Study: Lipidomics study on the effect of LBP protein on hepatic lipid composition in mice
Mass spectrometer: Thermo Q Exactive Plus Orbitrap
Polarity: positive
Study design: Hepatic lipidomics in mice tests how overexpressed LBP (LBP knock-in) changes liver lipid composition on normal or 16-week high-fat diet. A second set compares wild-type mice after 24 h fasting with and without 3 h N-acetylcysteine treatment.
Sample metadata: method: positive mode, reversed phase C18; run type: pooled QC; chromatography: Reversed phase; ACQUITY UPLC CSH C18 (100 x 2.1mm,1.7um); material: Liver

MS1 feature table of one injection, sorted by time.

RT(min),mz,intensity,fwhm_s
3.59,518.3244,5.1e5,15
3.62,408.3104,2.7e6,8
3.62,250.1790,7.7e5,10
3.62,424.2844,7.0e5,8
3.64,228.1970,1.8e6,12
3.64,244.1920,5.8e5,11
3.66,431.3864,1.8e6,11
3.83,678.4744,1.3e6,18
3.94,565.3674,5.4e5,11
3.97,716.4059,3.8e5,11
3.99,688.3736,4.8e5,11
4.06,328.3224,7.8e5,15
4.20,552.3125,3.7e5,13
4.29,552.4052,3.5e6,13
4.38,628.1983,1.6e6,11
4.40,567.5850,1.8e6,7
4.40,325.3226,5.1e5,11
4.43,409.2755,4.3e5,11
4.50,593.6010,1.3e6,10
4.57,619.6168,3.8e6,7
4.57,510.3579,1.8e6,10
4.57,293.2850,7.9e5,8
4.59,332.2936,1.5e6,10
4.59,546.4393,1.2e6,14
4.59,394.2645,1.1e6,11
4.59,319.2643,1.0e6,10
4.82,443.2700,8.1e5,11
4.84,558.4395,8.7e6,11
4.84,381.2994,5.1e5,10
4.84,747.5963,4.3e5,10
4.84,769.5784,4.1e5,10
4.84,507.3683,3.9e5,15
4.86,336.3273,5.7e5,10
4.86,619.6171,4.2e5,11
4.86,721.3602,4.2e5,10
4.91,391.2859,1.4e6,14
4.93,413.2681,9.4e5,11
4.93,436.3439,3.9e5,11
4.95,533.3839,4.8e5,22
4.98,312.3272,9.5e5,11
5.04,456.4432,8.7e5,12
5.30,755.5646,4.5e5,8
5.37,860.6714,4.0e5,8
5.41,496.3784,3.9e5,11
5.46,567.3830,5.5e5,8
5.46,816.6451,4.9e5,8
5.46,490.4282,4.9e5,11
5.48,326.3431,6.3e5,8
5.55,538.1473,5.7e5,8
5.55,772.6186,4.8e5,8
5.65,728.5923,5.3e5,7
5.74,288.9231,8.5e5,247
5.76,326.3431,4.2e5,8
5.79,431.1809,1.8e6,8
5.83,640.5391,4.0e5,8
5.90,702.2173,3.0e6,7
5.90,580.4364,9.0e5,7
5.92,884.5475,6.7e6,7
5.92,385.2752,3.5e6,7
5.92,889.5027,2.3e6,7
5.92,867.5209,1.2e6,7
5.92,912.5777,4.4e5,7
5.92,905.4698,3.9e5,7
5.95,790.5628,9.7e5,25
5.95,911.4848,9.2e5,8
5.95,774.5677,5.0e5,8
6.04,826.5997,8.6e5,9
6.11,312.3272,4.1e6,7
6.11,649.6639,1.6e6,5
6.11,360.3249,1.5e6,7
6.13,675.6794,1.1e7,6
6.13,624.4502,2.1e6,6
6.13,321.3164,1.2e6,6
6.13,814.5628,1.2e6,7
6.13,810.5313,1.0e6,6
6.13,311.2591,6.8e5,12
6.13,422.2957,5.5e5,8
6.13,798.5676,5.2e5,8
6.15,852.6146,9.2e5,8
6.15,774.5678,6.4e5,7
6.20,860.5472,2.9e6,10
6.20,361.2750,8.8e5,10
6.20,865.5024,5.8e5,7
6.20,843.5205,5.4e5,8
6.25,854.5428,1.1e6,10
6.27,876.5242,5.7e5,5
6.27,820.5518,4.8e5,5
6.27,265.2537,4.2e5,7
6.27,937.5852,4.0e5,5
6.27,812.5439,3.8e5,7
6.27,840.5761,3.7e5,9
6.29,934.6443,1.0e7,5
6.29,939.5994,8.5e6,5
6.29,955.5736,5.0e6,7
6.29,961.6556,2.2e6,5
6.29,962.6695,2.2e6,5
6.29,297.2799,1.6e6,7
6.29,886.5627,1.3e6,7
6.29,661.4684,1.0e6,15
6.29,656.5131,9.8e5,11
6.29,976.6684,6.9e5,7
6.29,975.6710,3.9e5,5
6.34,484.4745,1.6e6,12
6.34,604.4638,6.8e5,7
6.36,836.5474,3.9e6,8
6.36,337.2749,1.5e6,7
6.36,819.5208,8.3e5,8
6.36,596.2259,4.7e5,6
6.36,876.8049,4.4e5,8
6.38,841.5028,1.5e6,8
6.38,863.4848,6.9e5,8
6.41,810.5682,7.4e5,8
6.41,774.5095,3.7e5,8
6.43,642.4399,1.4e6,7
6.43,670.4729,7.4e5,7
6.43,814.5632,3.8e5,11
6.50,822.5684,5.9e5,8
6.52,606.4795,1.3e6,7
6.54,484.4747,1.1e6,7
6.54,783.5956,6.0e5,7
6.64,826.5995,4.5e5,7
6.66,812.5474,8.8e5,7
6.66,817.5032,4.1e5,7
6.68,886.5635,1.4e6,7
6.68,876.8050,6.5e5,6
6.68,891.5188,6.0e5,6
6.68,862.5636,5.7e5,7
6.68,385.2752,5.4e5,8
6.68,874.7894,4.5e5,7
6.68,387.2910,4.4e5,7
6.71,822.5688,6.4e5,11
6.71,856.5167,4.8e5,10
6.75,798.5678,4.1e5,15
6.77,800.5262,4.6e5,8
6.77,780.5197,3.9e5,7
6.82,852.5581,1.3e6,8
6.82,576.4683,1.1e6,7
6.82,337.2750,9.9e5,7
6.82,788.5479,9.4e5,7
6.82,612.1658,8.0e5,6
6.82,793.5031,4.4e5,7
6.84,874.5466,5.6e5,8
6.84,792.5789,5.4e5,7
6.87,826.5992,5.5e5,10
6.89,774.5681,4.9e5,15
6.89,621.4307,4.4e5,8
6.91,778.5418,1.1e6,10
6.96,862.5632,4.0e5,7
6.98,620.4950,1.3e6,7
6.98,876.8049,6.4e5,6
6.98,852.6148,4.3e5,10
6.98,874.7896,3.9e5,7
6.98,536.5063,3.8e5,28
7.01,752.5261,8.2e5,10
7.01,832.5159,5.4e5,10
7.03,810.5680,3.8e5,8
7.05,776.2358,3.6e6,7
7.05,803.2469,6.4e5,7
7.08,670.4712,2.0e6,7
7.08,698.5042,9.6e5,7
7.08,697.4820,4.8e5,5
7.10,900.5636,8.7e5,8
7.10,776.5260,6.7e5,8
7.10,740.5502,6.4e5,7
7.10,623.5068,5.3e5,7
7.10,905.5198,4.1e5,8
7.12,814.5631,8.6e5,8
7.12,874.5480,8.2e5,8
7.12,597.4910,4.7e5,8
7.12,879.5036,4.0e5,8
7.14,556.5325,7.3e5,8
7.17,778.5416,6.0e6,8
7.17,800.5241,8.8e5,8
7.19,802.5418,2.5e6,12
7.21,828.5576,5.9e6,11
7.21,850.5409,9.2e5,17
7.24,838.5627,6.6e6,7
7.24,843.5180,2.9e6,7
7.24,339.2906,2.8e6,7
7.24,385.2750,2.1e6,7
7.24,821.5356,1.6e6,7
7.24,865.5001,1.2e6,7
7.24,798.5681,6.9e5,10
7.24,810.5677,6.2e5,8
7.24,866.5939,5.8e5,8
7.24,859.4855,3.7e5,7
7.26,818.5946,6.1e5,15
7.28,876.5640,4.3e5,10
7.28,782.5015,3.9e5,11
7.30,878.5731,7.4e6,7
7.30,900.5584,1.3e6,8
7.30,864.5784,5.4e5,7
7.33,608.4681,1.4e6,8
7.33,842.5939,5.0e5,7
7.37,728.5261,1.2e6,7
7.37,831.5616,4.9e5,8
7.40,806.5598,7.1e6,10
7.42,429.3744,1.8e6,5
7.42,882.5739,4.3e5,11
7.46,556.5323,2.4e6,7
7.46,736.4948,2.1e6,7
7.46,758.4766,4.3e5,7
7.46,573.4903,4.2e5,8
7.46,850.5459,3.7e5,8
7.51,800.5230,3.6e6,8
7.51,814.5633,2.1e6,7
7.51,786.5102,1.7e6,15
7.51,876.8049,9.9e5,6
7.51,772.5531,8.6e5,12
7.51,361.2749,8.2e5,7
7.51,868.5118,5.5e5,8
7.51,816.4971,4.2e5,7
7.53,819.5179,1.0e6,8
7.53,797.5370,5.6e5,7
7.56,675.5470,2.4e6,7
7.56,788.5488,1.5e6,7
7.56,793.5015,6.5e5,7
7.56,697.5289,5.4e5,7
7.56,366.3745,5.2e5,8
7.56,611.3677,4.6e5,6
7.56,656.4262,3.9e5,6
7.58,900.5627,7.7e6,7
7.58,802.5387,6.7e6,7
7.58,623.5063,4.5e6,7
7.58,905.5186,2.9e6,7
7.58,883.5362,2.3e6,7
7.58,590.4838,1.9e6,7
7.58,599.5061,1.2e6,7
7.58,927.4999,9.1e5,7
7.58,818.5122,7.6e5,6
7.58,870.5260,6.9e5,7
7.58,928.5932,5.5e5,7
7.58,798.5685,4.6e5,26
7.58,921.4833,4.2e5,6
7.58,822.5678,4.1e5,10
7.58,842.5926,3.7e5,12
7.60,462.1482,2.1e6,10
7.60,830.5581,1.6e6,6
7.60,445.1215,8.8e5,10
7.60,678.5097,5.6e5,7
7.63,892.5277,1.8e6,7
7.63,836.5253,1.1e6,7
7.63,944.5431,1.1e6,7
7.63,670.2448,9.6e5,6
7.63,213.6395,9.5e5,7
7.63,213.6461,5.2e5,7
7.63,213.8905,5.0e5,7
7.65,842.5128,2.6e6,10
7.65,894.5266,2.4e6,8
7.65,201.1359,2.2e6,6
7.65,766.5412,1.7e6,7
7.65,201.3866,1.1e6,7
7.65,201.1418,9.2e5,8
7.65,1608.1038,8.2e5,6
7.65,851.5461,7.4e5,7
7.65,827.0401,6.1e5,6
7.65,805.4708,6.0e5,6
7.65,1226.8121,6.0e5,7
7.65,805.6478,5.5e5,7
7.65,301.5426,5.3e5,4
7.65,201.3927,4.4e5,8
7.65,888.5088,4.2e5,10
7.65,962.5139,3.8e5,4
7.67,876.8028,2.7e6,4
7.67,874.7881,1.6e6,5
7.67,852.8028,8.4e5,5
7.67,904.8336,4.9e5,10
7.67,816.5527,4.3e5,8
7.67,421.7555,4.0e5,10
7.67,1232.7698,3.7e5,5
7.69,790.5624,3.8e6,7
7.69,339.2904,2.7e6,8
7.69,337.2747,2.1e6,7
7.69,773.5356,1.8e6,7
7.69,795.5182,1.6e6,7
7.69,926.5787,1.0e6,7
7.69,1154.7551,4.9e5,7
7.69,817.4978,4.7e5,8
7.72,762.5093,3.8e6,7
7.72,670.4710,2.0e6,5
7.72,880.5888,1.5e6,7
7.72,649.5223,6.2e5,7
7.72,698.5030,4.9e5,5
7.74,701.5622,8.5e6,7
7.74,830.4990,5.3e6,9
7.74,782.5635,3.9e6,8
7.74,723.5440,1.5e6,8
7.74,852.4795,1.5e6,8
7.74,846.4646,6.8e5,8
7.74,634.5107,5.1e5,7
7.74,1616.0211,5.1e5,7
7.74,824.5845,4.2e5,7
7.74,874.4595,3.7e5,8
7.76,704.5256,5.2e6,9
7.76,802.5390,4.0e6,8
7.76,868.4452,4.7e5,8
7.78,726.5079,7.0e5,8
7.80,876.8043,5.9e5,5
7.80,728.5254,4.8e5,19
7.83,776.5231,6.9e6,5
7.83,834.5305,3.0e6,9
7.83,736.4944,2.8e6,7
7.83,549.4895,1.0e6,7
7.83,792.4950,7.6e5,4
7.83,836.5377,5.4e5,8
7.83,758.4756,4.9e5,5
7.83,856.5163,4.0e5,7
7.85,868.5280,1.7e6,6
7.85,920.5428,7.4e5,6
7.85,712.4930,7.2e5,6
7.87,889.6340,1.5e6,5
7.87,903.4990,1.4e6,8
7.87,738.5458,7.3e5,5
7.87,524.3731,4.6e5,14
7.89,207.6395,5.8e6,8
7.89,207.6458,4.4e6,7
7.89,768.5555,4.2e6,6
7.89,1660.1357,3.4e6,7
7.89,207.8902,3.1e6,7
7.89,738.5101,2.8e6,8
7.89,905.5939,2.4e6,12
7.89,207.8965,2.3e6,7
7.89,313.2745,1.9e6,9
7.89,897.4883,1.5e6,8
7.89,1718.0637,1.5e6,5
7.89,1735.0927,1.5e6,5
7.89,1689.1036,1.4e6,5
7.89,1740.0465,1.2e6,5
7.89,874.6122,9.7e5,8
7.89,850.6021,9.5e5,5
7.89,686.1842,9.4e5,6
7.89,617.5162,9.3e5,5
7.89,219.1371,9.0e5,8
7.89,960.6580,7.3e5,5
7.89,496.3417,5.9e5,18
7.89,946.6402,5.8e5,5
7.89,913.4565,5.7e5,5
7.89,1712.0861,5.2e5,4
7.89,830.1197,5.0e5,7
7.89,831.0016,4.6e5,7
7.89,888.6262,4.5e5,5
7.89,822.5648,4.3e5,15
7.89,838.5966,4.2e5,6
7.89,502.4120,4.1e5,56
7.91,538.5215,3.4e6,9
7.91,438.5047,8.7e5,8
7.91,842.5927,8.3e5,12
7.91,219.3880,4.0e5,5
7.93,812.5247,7.6e6,8
7.93,1621.0338,1.2e6,4
7.93,531.4095,9.2e5,8
7.96,784.4891,4.5e6,4
7.96,1610.1200,3.1e6,5
7.96,1542.0573,1.6e6,8
7.96,840.5766,1.4e6,8
7.96,301.5425,1.3e6,13
7.96,1592.0739,1.3e6,5
7.96,809.5866,9.0e5,8
7.98,1560.1048,3.4e6,7
7.98,774.5694,2.4e6,8
7.98,818.5120,1.4e6,5
7.98,1647.0522,1.1e6,5
7.98,826.5986,9.6e5,13
7.98,1634.1182,6.7e5,9
7.98,870.5269,6.6e5,23
7.98,839.6069,5.8e5,10
8.00,907.5332,6.6e6,8
8.00,742.5406,3.9e6,8
8.00,339.2903,1.6e6,8
8.00,1510.0891,1.3e6,6
8.00,1584.1039,1.1e6,6
8.00,929.5161,9.3e5,6
8.00,201.1416,9.0e5,6
8.00,816.5771,8.7e5,5
8.00,854.6290,5.6e5,5
8.00,363.2907,5.0e5,6
8.00,1687.0806,4.1e5,9
8.00,201.3921,4.1e5,6
8.02,752.5232,7.1e6,9
8.02,826.5389,4.9e6,8
8.02,930.6110,1.6e6,6
8.02,201.1356,1.1e6,6
8.02,923.5005,8.8e5,6
8.02,594.4886,8.0e5,5
8.02,824.5898,6.7e5,14
8.02,201.3866,6.3e5,6
8.02,842.5139,6.0e5,6
8.02,1669.0505,5.4e5,6
8.02,227.1284,4.5e5,37
8.02,1566.0597,3.8e5,8
8.04,429.3743,9.8e5,13
8.04,798.5668,8.2e5,6
8.06,835.5359,1.0e7,6
8.06,857.5184,6.1e6,6
8.06,650.4420,1.5e6,6
8.06,873.4839,6.5e5,5
8.06,1620.0450,5.5e5,5
8.08,810.5791,4.5e6,7
8.08,879.5008,1.1e6,6
8.08,702.5521,6.4e5,5
